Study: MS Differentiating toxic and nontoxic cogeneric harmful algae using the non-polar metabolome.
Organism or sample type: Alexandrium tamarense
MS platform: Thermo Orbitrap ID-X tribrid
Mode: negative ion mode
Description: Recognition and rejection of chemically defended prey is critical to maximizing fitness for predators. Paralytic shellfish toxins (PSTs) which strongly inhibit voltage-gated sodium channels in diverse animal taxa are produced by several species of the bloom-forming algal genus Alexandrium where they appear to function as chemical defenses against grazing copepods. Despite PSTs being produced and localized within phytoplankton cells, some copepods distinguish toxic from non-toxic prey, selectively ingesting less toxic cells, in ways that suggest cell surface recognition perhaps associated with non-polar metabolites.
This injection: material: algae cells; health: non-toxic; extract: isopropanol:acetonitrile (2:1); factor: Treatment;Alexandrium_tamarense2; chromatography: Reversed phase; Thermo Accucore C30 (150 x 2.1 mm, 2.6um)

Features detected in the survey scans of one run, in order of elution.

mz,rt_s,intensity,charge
1107.703,295,1.3e5,1
624.520,296,5.4e5,1
625.552,296,1.6e5,-
967.508,296,1.5e5,1
810.276,297,5.2e5,1
159.975,297,4.1e5,-
739.515,297,2.5e5,-
721.468,297,1.5e5,1
609.473,297,2.2e5,1
991.631,297,1.9e5,1
1201.943,297,1.9e5,1
960.679,297,1.6e5,1
614.492,297,1.5e5,1
995.665,297,1.5e5,1
652.484,298,6.5e5,1
1259.747,298,1.6e5,1
829.521,298,1.5e5,-
1285.763,298,3.0e5,1
627.464,298,2.5e5,1
1033.555,298,2.0e5,1
170.833,298,1.8e5,-
791.652,299,2.2e5,-
666.531,299,1.5e5,-
654.531,299,1.3e5,-
699.476,299,3.9e5,1
830.636,299,1.7e5,1
692.547,299,1.2e5,1
855.537,300,6.9e5,1
709.505,300,3.6e5,1
843.672,300,2.3e5,1
923.525,300,2.2e5,1
673.460,300,2.1e5,1
683.489,300,1.9e5,-
703.563,300,1.8e5,1
1011.571,300,1.5e5,1
823.482,300,1.3e5,1
870.548,300,1.3e5,1
563.504,300,2.3e5,-
629.499,300,1.4e5,1
799.558,301,1.4e5,1
752.516,302,2.3e5,-
860.647,302,1.4e5,1
955.667,302,5.6e5,1
619.488,302,1.6e5,-
674.536,302,1.6e5,1
663.629,303,1.8e5,1
747.589,303,1.2e5,-
720.659,303,2.2e5,1
814.561,303,2.0e5,1
1149.365,303,1.2e5,1
999.534,304,2.8e5,1
726.500,304,2.0e5,-
879.636,304,1.9e5,1
1045.681,304,1.4e5,1
740.519,304,1.3e5,-
1069.663,304,5.5e5,1
706.563,304,3.8e5,1
1302.977,304,3.2e5,-
681.531,304,1.9e5,1
675.629,304,1.9e5,-
817.599,304,1.2e5,-
564.507,304,1.1e5,-
1025.550,304,1.1e5,1
655.515,305,6.5e5,1
1273.981,305,1.9e5,1
1013.550,305,1.3e5,1
771.484,305,5.6e5,1
716.523,305,2.1e5,1
677.584,305,1.7e5,-
1301.974,306,4.0e5,-
248.961,306,2.9e5,-
818.592,306,2.2e5,1
767.579,306,1.6e5,-
773.467,306,1.5e5,-
770.487,306,1.5e5,-
994.650,306,1.5e5,-
493.463,306,1.5e5,-
1303.980,306,1.4e5,-
698.540,306,1.3e5,-
1186.815,306,1.2e5,1
605.587,307,7.6e5,1
801.565,307,5.9e5,1
607.603,307,2.3e5,-
608.606,307,1.5e5,-
972.715,307,1.5e5,-
662.536,307,1.3e5,-
1173.291,307,3.3e5,1
981.524,307,2.8e5,1
685.505,307,1.9e5,-
651.520,307,1.5e5,-
639.484,308,3.5e5,1
1005.635,308,1.5e5,1
1327.990,308,1.2e5,1
719.656,308,4.0e5,-
789.625,308,3.5e5,1
259.002,308,1.3e5,-
487.020,308,1.2e5,-
781.563,308,1.2e5,-
779.652,309,6.5e5,1
728.515,309,3.4e5,-
844.607,309,2.8e5,1
797.499,309,1.8e5,1
345.104,309,2.2e5,-
291.008,309,1.4e5,-
774.465,310,1.9e5,1
387.026,310,1.2e5,-
811.552,310,1.7e5,1
728.475,310,1.7e5,-
805.668,311,4.3e5,1
1080.697,311,1.9e5,1
721.468,311,1.3e5,-
686.503,312,3.2e5,-
855.559,312,1.7e5,-
1067.627,312,1.5e5,1
710.519,312,1.3e5,1
652.484,312,1.8e5,-
613.331,312,1.6e5,2
753.555,312,1.6e5,1
405.017,312,1.5e5,-
831.572,312,1.4e5,-
653.480,313,6.1e5,1
1227.670,313,5.7e5,1
627.465,313,4.4e5,1
649.513,313,2.2e5,1
785.566,313,6.6e5,1
749.534,313,3.0e5,1
695.503,313,2.7e5,1
873.625,313,1.5e5,1
687.507,313,1.4e5,-
584.525,314,4.6e5,1
571.497,314,2.0e5,1
853.554,314,1.9e5,1
509.495,314,1.6e5,1
699.568,314,1.2e5,-
577.520,314,1.2e5,-
665.500,314,6.4e5,1
800.553,314,1.7e5,-
689.645,314,1.5e5,1
731.594,314,1.4e5,-
795.614,314,1.2e5,-
971.678,314,1.1e5,1
1253.974,315,6.8e5,1
1279.973,315,3.4e5,1
625.460,315,2.9e5,1
1225.981,315,2.9e5,1
705.640,315,2.1e5,1
1252.977,315,2.0e5,-
638.536,315,1.9e5,1
993.647,315,1.8e5,-
523.511,315,1.7e5,1
667.515,315,1.4e5,-
507.479,315,1.2e5,1
845.630,315,2.0e5,-
706.563,315,1.8e5,1
1626.110,315,1.4e5,1
1018.660,315,1.4e5,1
777.698,315,1.2e5,1
855.636,316,5.0e5,1
255.233,316,1.6e5,-
580.494,316,1.5e5,-
782.525,317,7.0e5,1
736.535,317,5.8e5,1
658.518,317,5.3e5,1
1490.058,317,2.6e5,1
173.436,317,2.2e5,-
622.541,317,1.8e5,1
685.537,317,1.6e5,-
749.467,317,1.2e5,-
970.525,318,2.6e5,-
1837.066,318,2.4e5,1
746.487,318,2.3e5,-
170.833,318,1.7e5,-
1089.505,318,1.7e5,1
997.519,318,1.6e5,-
945.203,318,1.4e5,-
961.962,318,1.4e5,-
1684.083,318,1.1e5,1
943.501,318,7.1e5,1
1570.037,318,5.3e5,1
173.435,318,2.7e5,-
1699.092,318,2.3e5,1
1542.024,318,2.2e5,1
951.514,318,2.0e5,-
764.581,318,1.3e5,1
1132.826,319,2.2e5,1
628.552,319,1.7e5,-
704.515,319,1.7e5,-
1932.052,319,1.4e5,-
1725.108,319,4.2e5,1
1836.063,319,2.4e5,-
773.499,319,1.8e5,-
801.565,320,3.3e5,1
1027.493,320,1.2e5,1
705.512,320,5.4e5,1
884.564,320,3.5e5,1
1069.667,320,2.7e5,1
1041.509,320,1.2e5,-
1517.057,321,2.6e5,1
664.309,321,1.7e5,-
1878.057,321,1.7e5,1
